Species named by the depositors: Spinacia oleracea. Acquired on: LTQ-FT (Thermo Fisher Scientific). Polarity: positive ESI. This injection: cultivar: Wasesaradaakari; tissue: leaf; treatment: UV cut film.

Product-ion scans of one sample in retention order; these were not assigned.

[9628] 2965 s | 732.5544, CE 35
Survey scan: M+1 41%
  347.164/2517
  353.101/2170
  445.402/815
  450.547/1967
  468.219/2905
  476.506/10000
  478.249/620
  494.146/685
  496.420/2571
  504.495/5664
  549.534/3284
  562.344/1008
  588.288/620
  589.601/1671
  590.868/1599
  603.507/2034
  643.649/1094
  698.055/564
  713.272/1835
  714.424/2666
  715.127/5825
  715.800/480

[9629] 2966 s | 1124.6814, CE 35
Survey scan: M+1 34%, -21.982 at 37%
  863.495/222
  864.463/347
  899.524/277
  949.622/203
  994.533/396
  995.509/876
  1038.633/714
  1062.535/283
  1065.706/3755
  1066.553/10000
  1067.526/617
  1096.511/340
  1105.711/756
  1106.578/2705

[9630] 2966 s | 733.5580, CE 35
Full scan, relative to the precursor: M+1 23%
  264.887/606
  269.082/524
  431.762/1682
  448.128/820
  450.415/1465
  451.654/606
  468.209/2069
  469.431/606
  476.414/3611
  477.431/10000
  478.284/984
  479.221/2485
  492.265/1104
  493.277/938
  493.997/565
  495.314/854
  496.144/1593
  504.366/6001
  549.118/1523
  550.633/2461
  590.965/737
  604.738/1043
  627.035/1652
  632.388/822
  647.250/660
  691.511/914
  715.384/1359
  716.103/3767

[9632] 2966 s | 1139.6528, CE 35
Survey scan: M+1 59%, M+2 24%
  1010.500/517
  1053.532/588
  1081.510/10000
  1082.529/1014
  1111.452/270
  1121.495/4028
  1122.592/368

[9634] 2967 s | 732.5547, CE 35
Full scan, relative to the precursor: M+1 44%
  450.391/3303
  467.988/1882
  476.359/10000
  478.352/4590
  495.799/1753
  496.435/2678
  503.779/1758
  504.592/1179
  508.766/410
  549.798/1161
  590.313/1531
  603.734/790
  627.580/1232
  645.662/1030
  713.473/1426
  715.246/4438

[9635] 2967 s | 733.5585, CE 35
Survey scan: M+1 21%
  253.107/4724
  408.463/2913
  435.441/1311
  441.137/3137
  449.125/2288
  450.260/3281
  451.469/7158
  468.690/860
  469.370/2129
  478.835/1376
  479.500/5952
  495.524/2391
  496.328/10000
  497.203/6372
  505.284/6680
  505.980/2993
  521.997/1587
  537.166/884
  546.214/2346
  550.329/1210
  642.187/3345
  715.624/3823
  716.242/1876
  716.842/1538

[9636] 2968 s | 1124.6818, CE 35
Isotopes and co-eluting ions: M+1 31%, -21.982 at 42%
  863.372/220
  864.464/340
  899.509/235
  949.573/223
  994.502/323
  995.535/974
  1037.579/205
  1038.526/617
  1062.667/232
  1065.642/4785
  1066.562/10000
  1067.644/716
  1096.606/353
  1105.679/956
  1106.576/2620

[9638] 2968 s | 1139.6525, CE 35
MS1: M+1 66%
  1010.369/432
  1053.494/587
  1081.518/10000
  1082.550/933
  1111.547/243
  1121.533/3892
  1122.668/267

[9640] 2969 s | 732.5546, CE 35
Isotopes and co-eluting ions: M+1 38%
  450.734/2062
  468.388/4814
  476.318/6211
  478.510/2312
  496.400/10000
  504.580/799
  549.461/4565
  562.044/784
  715.337/2308

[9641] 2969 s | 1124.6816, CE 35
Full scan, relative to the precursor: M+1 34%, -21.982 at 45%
  863.596/393
  864.499/286
  899.555/267
  949.494/249
  994.497/696
  995.596/845
  1037.554/381
  1038.583/693
  1065.585/7393
  1066.582/10000
  1067.589/557
  1095.514/308
  1096.577/399
  1105.569/1661
  1106.591/2681

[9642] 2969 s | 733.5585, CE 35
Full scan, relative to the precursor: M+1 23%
  259.157/4641
  450.240/4177
  451.362/6377
  476.321/7349
  477.294/4431
  479.159/1896
  504.523/10000
  505.716/6636
  535.175/1688
  548.049/3835
  550.597/756
  604.299/1145
  716.247/1796

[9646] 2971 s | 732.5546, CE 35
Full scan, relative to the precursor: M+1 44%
  309.220/824
  351.174/683
  450.366/7476
  468.410/10000
  476.174/7275
  478.398/9980
  494.444/2252
  496.335/7812
  504.526/5229
  522.155/3804
  545.220/397
  548.859/2966
  549.632/1036
  560.493/2140
  590.334/5229
  591.723/3169
  603.586/1180
  617.417/754
  658.189/4268
  675.324/901
  713.885/2749

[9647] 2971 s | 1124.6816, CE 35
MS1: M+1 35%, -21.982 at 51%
  864.459/337
  949.483/241
  994.440/409
  995.546/996
  1038.607/576
  1062.621/225
  1065.580/3452
  1066.548/10000
  1067.540/801
  1096.590/271
  1105.659/611
  1106.619/2935

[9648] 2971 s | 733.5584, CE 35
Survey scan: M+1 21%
  311.271/1863
  335.127/897
  373.436/1116
  410.250/7783
  450.234/10000
  451.315/3442
  461.345/1214
  468.394/7783
  469.483/3079
  472.041/793
  476.275/1764
  477.461/6084
  478.461/1000
  479.185/2070
  495.474/1327
  496.391/4963
  497.043/2556
  504.372/2766
  505.360/7075
  509.526/1558
  522.792/2350
  523.423/1627
  534.299/3311
  550.518/3577
  592.689/1549

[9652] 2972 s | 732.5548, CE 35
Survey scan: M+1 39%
  384.438/687
  401.427/2450
  419.386/2269
  450.331/10000
  468.528/2615
  475.583/1770
  476.282/6665
  478.255/4771
  496.262/6738
  501.429/853
  504.306/8979
  519.298/739
  522.460/2690
  540.137/930
  549.478/1166
  590.559/868
  591.678/3936
  602.758/362
  603.784/1174
  713.494/2048
  714.505/2778

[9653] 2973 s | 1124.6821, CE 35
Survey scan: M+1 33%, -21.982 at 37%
  863.353/200
  864.427/370
  949.580/253
  994.623/376
  995.581/876
  1037.704/251
  1038.574/638
  1062.763/219
  1065.650/3784
  1066.580/10000
  1067.592/641
  1096.601/325
  1105.726/786
  1106.603/2554

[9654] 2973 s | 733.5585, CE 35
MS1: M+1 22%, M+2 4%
  353.370/2186
  354.254/1204
  432.383/1289
  450.287/1164
  461.515/1768
  468.427/967
  469.271/10000
  476.516/3113
  478.496/1072
  479.238/3726
  496.655/4358
  497.586/1787
  504.386/2385
  521.434/1665
  523.429/3230
  525.544/2725
  623.058/5586
  706.980/6191

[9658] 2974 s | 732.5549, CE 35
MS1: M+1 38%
  210.227/1825
  308.183/1168
  365.885/938
  419.508/4048
  437.394/1013
  450.269/6914
  468.195/779
  476.535/4971
  478.377/7217
  485.434/728
  494.372/997
  496.368/2197
  504.313/10000
  522.184/1536
  590.775/925
  591.629/1434
  603.360/2793
  603.973/625
  634.172/1145
  713.192/5459
  714.262/3831
  715.266/779

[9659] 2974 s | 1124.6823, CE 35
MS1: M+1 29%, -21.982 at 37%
  863.386/313
  864.367/340
  949.579/234
  994.537/612
  995.526/731
  1037.693/501
  1038.624/574
  1065.572/6597
  1066.558/10000
  1067.619/653
  1095.614/215
  1096.593/277
  1105.528/1488
  1106.562/2494

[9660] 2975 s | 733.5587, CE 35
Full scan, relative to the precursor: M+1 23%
  255.194/1913
  353.201/1243
  357.145/818
  423.379/1060
  450.188/577
  469.169/647
  476.429/2585
  477.244/6826
  477.849/2749
  478.457/4106
  496.335/8628
  497.043/10000
  504.335/3633
  505.404/2395
  523.496/576
  525.560/777
  550.514/4482
  576.493/3533
  592.431/851
  604.534/911
  621.304/991
  629.229/1549
  664.246/978
  690.568/911
  716.238/3064

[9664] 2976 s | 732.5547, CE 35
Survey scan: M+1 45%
  450.340/4258
  468.458/1802
  476.467/10000
  478.283/7485
  496.513/5586
  504.545/4475
  547.222/999
  549.537/3147
  603.549/4946
  615.270/1758
  643.168/3582
  658.103/1697
  714.343/1617

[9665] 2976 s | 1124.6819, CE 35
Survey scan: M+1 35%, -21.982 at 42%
  863.408/344
  864.463/353
  949.573/225
  994.542/587
  995.541/873
  1037.555/379
  1038.555/632
  1062.651/211
  1065.642/7114
  1066.558/10000
  1067.568/468
  1095.567/221
  1096.689/347
  1105.620/1659
  1106.602/2583

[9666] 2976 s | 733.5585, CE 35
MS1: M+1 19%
  380.129/2372
  413.472/2378
  451.390/9766
  468.536/3811
  469.218/1724
  476.139/2656
  477.656/10000
  478.461/8589
  479.556/7485
  487.423/1658
  496.740/2637
  497.491/4854
  505.470/9966
  522.054/4492
  523.322/2070
  549.487/2559
  640.134/1890
  647.280/2705
  701.253/2286

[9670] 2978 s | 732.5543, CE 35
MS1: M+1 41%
  258.087/2168
  309.326/1487
  450.396/1750
  476.367/10000
  478.352/7363
  496.406/3757
  503.929/1508
  534.597/1816
  590.479/3123
  597.539/1998
  615.544/905
  704.011/2423
  713.660/2524
  714.783/1611

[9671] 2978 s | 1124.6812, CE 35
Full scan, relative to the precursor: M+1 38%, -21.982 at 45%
  863.413/338
  864.439/368
  949.593/238
  994.547/667
  995.537/939
  1037.529/424
  1038.549/572
  1065.545/5933
  1066.532/10000
  1067.616/551
  1095.551/214
  1096.517/352
  1105.530/1385
  1106.567/2659

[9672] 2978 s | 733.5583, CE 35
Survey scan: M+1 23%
  226.914/2374
  425.013/1309
  446.396/4009
  450.327/10000
  451.325/6260
  468.401/4285
  469.661/1432
  476.341/8784
  477.391/6094
  479.375/3281
  494.096/2546
  495.214/1641
  496.486/4136
  497.578/5757
  504.092/970
  505.301/7241
  535.175/2322
  549.306/2455
  550.540/3352
  554.008/2097
  604.374/2189
  606.206/7080
  614.362/9995

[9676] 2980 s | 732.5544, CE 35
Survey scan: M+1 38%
  267.051/1283
  417.266/1680
  445.048/580
  450.491/745
  476.221/10000
  478.517/4307
  496.320/1456
  504.160/826
  522.424/1177
  531.662/957
  549.260/1126
  590.665/3250
  591.550/1298
  603.409/654
  635.066/673

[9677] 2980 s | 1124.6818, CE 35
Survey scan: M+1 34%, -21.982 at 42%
  863.475/391
  864.455/323
  898.418/231
  899.611/205
  949.634/248
  994.490/732
  995.535/773
  1037.567/483
  1038.607/656
  1062.659/282
  1065.513/7485
  1066.549/10000
  1067.617/594
  1095.564/261
  1096.537/353
  1105.532/1760
  1106.559/2830

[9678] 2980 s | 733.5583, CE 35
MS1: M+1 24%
  420.199/943
  450.755/3918
  451.407/7651
  468.339/3618
  469.527/1117
  476.330/687
  477.743/10000
  478.563/2305
  479.511/1654
  496.307/1383
  497.262/2491
  504.576/6982
  523.326/2095
  549.310/1307
  550.172/1343
  558.289/609
  576.436/1372
  604.565/5142
  621.231/927
  677.418/546
  716.821/673

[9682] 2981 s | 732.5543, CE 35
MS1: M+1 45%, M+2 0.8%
  285.018/1844
  361.261/803
  419.342/999
  448.540/548
  450.287/4641
  468.365/1776
  476.331/5435
  478.374/10000
  496.184/8037
  504.284/8154
  547.183/485
  549.545/5308
  590.683/3235
  591.364/2810
  603.478/2637
  674.110/1141
  713.606/882

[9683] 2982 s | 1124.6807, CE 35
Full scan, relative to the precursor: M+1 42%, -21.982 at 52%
  863.413/230
  864.492/327
  949.598/231
  994.536/464
  995.520/799
  1037.662/474
  1038.604/526
  1065.513/5674
  1066.547/10000
  1067.657/594
  1095.618/210
  1096.488/317
  1105.587/1381
  1106.539/2786

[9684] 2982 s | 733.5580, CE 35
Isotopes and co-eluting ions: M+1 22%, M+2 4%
  378.296/630
  411.337/1052
  424.027/388
  449.451/1161
  450.654/2396
  451.478/714
  455.291/601
  469.307/1123
  476.320/10000
  477.225/643
  479.210/5903
  492.457/550
  494.024/429
  496.529/5791
  497.407/1268
  499.479/592
  504.289/4485
  505.376/469
  522.334/673
  523.613/2651
  526.474/1494
  592.348/522
  604.546/266
  633.398/1517
  641.970/1534
  715.241/592
  716.356/1136

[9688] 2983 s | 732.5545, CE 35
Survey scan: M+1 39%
  224.172/1406
  351.392/1131
  379.390/1056
  421.165/1277
  441.390/737
  450.381/672
  468.092/1016
  476.324/10000
  478.454/1748
  494.210/927
  496.245/1636
  504.399/1652
  506.266/2725
  522.139/2023
  528.141/1960
  534.102/610
  549.295/2727
  590.266/3716
  591.542/2944
  603.141/1769
  680.822/674
  714.044/2257

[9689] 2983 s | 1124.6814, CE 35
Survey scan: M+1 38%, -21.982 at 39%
  863.432/392
  864.445/321
  899.676/225
  949.612/257
  994.528/651
  995.566/872
  1037.546/344
  1038.540/772
  1062.657/219
  1065.544/7363
  1066.550/10000
  1067.642/488
  1095.637/264
  1096.624/341
  1105.595/1680
  1106.609/2341

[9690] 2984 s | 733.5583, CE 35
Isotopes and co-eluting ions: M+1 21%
  423.045/2905
  477.134/2671
  479.417/1702
  504.216/8447
  505.353/8911
  572.319/4080
  592.441/1111
  597.904/10000
  604.384/6353
  647.476/2876
  689.179/5146
  701.377/3342
  715.558/6211

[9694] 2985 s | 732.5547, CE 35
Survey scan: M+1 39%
  261.211/684
  450.046/1521
  468.115/1439
  476.411/10000
  478.476/3665
  494.082/1464
  496.392/5815
  504.392/3777
  522.640/1465
  546.995/334
  549.267/1782
  591.377/2000
  603.315/837
  607.320/541
  619.297/372
  689.269/616
  698.411/1489
  715.437/616

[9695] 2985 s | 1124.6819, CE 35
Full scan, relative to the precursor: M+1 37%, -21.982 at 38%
  863.290/228
  864.427/365
  949.615/254
  994.464/378
  995.488/924
  1038.585/513
  1065.535/4922
  1066.545/10000
  1067.550/588
  1096.615/284
  1105.544/914
  1106.546/2705

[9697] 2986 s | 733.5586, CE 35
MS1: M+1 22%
  325.694/2098
  353.237/4453
  377.940/1709
  453.452/3289
  468.315/2097
  469.232/3066
  476.284/4651
  477.260/10000
  478.319/2522
  479.190/735
  494.210/1026
  495.487/2109
  496.461/3804
  497.443/3818
  504.342/8091
  505.352/7583
  517.471/2778
  540.473/2292
  549.427/2151
  550.890/1124
  590.061/732
  675.516/930
  706.694/5229

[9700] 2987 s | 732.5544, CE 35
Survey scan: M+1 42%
  267.066/1151
  351.247/1000
  450.135/977
  468.310/4924
  476.313/6782
  478.688/660
  496.282/4119
  503.480/294
  504.210/10000
  522.422/1110
  590.219/1619
  591.514/1361
  602.442/714
  603.579/1439
  700.928/1348
  715.473/787

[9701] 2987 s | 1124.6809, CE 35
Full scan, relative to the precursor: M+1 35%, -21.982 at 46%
  863.499/272
  864.468/399
  899.572/226
  949.611/274
  994.559/501
  995.550/976
  1037.568/292
  1038.594/589
  1062.607/263
  1065.569/5386
  1066.556/10000
  1067.631/646
  1096.557/462
  1105.698/1487
  1106.629/2456
  1107.634/223

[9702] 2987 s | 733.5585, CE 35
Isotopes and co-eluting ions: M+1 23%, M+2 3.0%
  378.313/1318
  446.285/577
  448.745/1401
  450.326/1287
  451.759/512
  455.083/1738
  468.391/5605
  476.092/2161
  477.230/1049
  478.275/10000
  479.278/2021
  494.002/2722
  496.721/5718
  497.388/1376
  504.501/8149
  505.301/2847
  516.312/1265
  519.217/1917
  522.230/1426
  523.355/1372
  549.284/1837
  584.402/1219
  603.269/1802
  604.525/1102
  715.615/1169

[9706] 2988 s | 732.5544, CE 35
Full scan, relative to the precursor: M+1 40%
  449.442/1232
  450.187/812
  468.131/4060
  476.477/10000
  478.151/6108
  494.594/1428
  496.352/4451
  504.336/2644
  535.468/2321
  590.591/5840
  591.519/2461
  603.584/2406
  615.472/629
  619.554/1726
  658.902/3066
  702.384/893
  713.486/1301

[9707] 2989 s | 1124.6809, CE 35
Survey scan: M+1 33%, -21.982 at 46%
  863.453/297
  864.523/436
  949.525/227
  994.568/635
  995.540/922
  1037.555/441
  1038.505/587
  1065.567/7773
  1066.583/10000
  1067.607/586
  1095.556/252
  1096.641/309
  1105.585/1835
  1106.591/2800

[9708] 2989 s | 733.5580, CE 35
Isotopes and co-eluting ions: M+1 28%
  231.139/1099
  319.229/4502
  396.277/1451
  451.538/4146
  454.953/3796
  463.046/1216
  468.286/3335
  476.334/6377
  477.284/3660
  479.495/5103
  492.346/3828
  496.279/2031
  497.403/10000
  505.100/5332
  550.418/4697
  604.701/5791
  615.321/1103
  699.278/2034
  715.165/8315

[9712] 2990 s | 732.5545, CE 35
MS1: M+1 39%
  420.179/787
  431.139/594
  450.198/4534
  468.348/5210
  476.320/10000
  478.374/1226
  494.398/845
  496.204/6255
  504.521/5981
  522.264/2463
  549.016/2493
  549.715/948
  589.389/424
  590.555/2612
  591.637/4475
  602.671/2893
  603.478/499
  615.402/1705
  634.121/424
  696.294/775
  713.469/1694
  714.730/4482

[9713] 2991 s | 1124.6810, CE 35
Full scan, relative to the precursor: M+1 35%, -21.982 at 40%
  863.457/222
  864.475/367
  994.703/395
  995.549/826
  1038.614/559
  1065.683/3799
  1066.593/10000
  1067.665/812
  1096.616/299
  1105.723/704
  1106.567/2715

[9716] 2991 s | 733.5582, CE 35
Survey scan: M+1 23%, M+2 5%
  329.088/945
  333.132/3010
  380.331/372
  417.238/1174
  428.939/614
  450.489/3965
  451.385/3726
  467.302/1002
  477.521/10000
  478.188/4043
  504.554/489
  505.158/1726
  508.480/1379
  523.083/1345
  534.386/546
  573.460/2489
  583.038/1116
  595.241/1570
  603.183/1646
  604.736/4028
  690.884/654
  706.678/1702
  715.324/3445

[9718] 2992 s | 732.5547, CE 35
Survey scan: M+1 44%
  419.374/676
  450.365/4800
  468.296/3247
  476.416/5630
  478.525/10000
  496.356/2102
  504.400/2317
  522.365/988
  530.609/1639
  549.328/4475
  590.647/2271
  615.513/1603

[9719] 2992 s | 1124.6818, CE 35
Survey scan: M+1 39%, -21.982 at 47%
  863.460/399
  864.409/307
  898.499/244
  994.529/793
  995.508/784
  1037.554/500
  1038.569/724
  1062.701/208
  1065.547/8120
  1066.553/10000
  1067.554/460
  1095.519/274
  1096.557/364
  1105.621/1854
  1106.591/2527

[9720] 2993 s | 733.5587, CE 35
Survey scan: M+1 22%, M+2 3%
  315.354/1741
  340.082/1068
  418.105/1853
  449.507/3276
  450.340/882
  455.470/1061
  468.395/9531
  476.795/2483
  477.446/2537
  478.535/6084
  479.164/3728
  496.416/10000
  497.389/5605
  498.097/587
  504.280/4043
  505.692/1290
  550.565/2576
  604.411/2795
  615.496/2822
  616.626/1401
  662.542/7695
  700.379/1238

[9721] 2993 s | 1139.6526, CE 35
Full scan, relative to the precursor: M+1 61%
  1010.429/502
  1053.508/521
  1081.465/10000
  1082.559/1042
  1111.501/292
  1121.512/3843
  1122.566/443
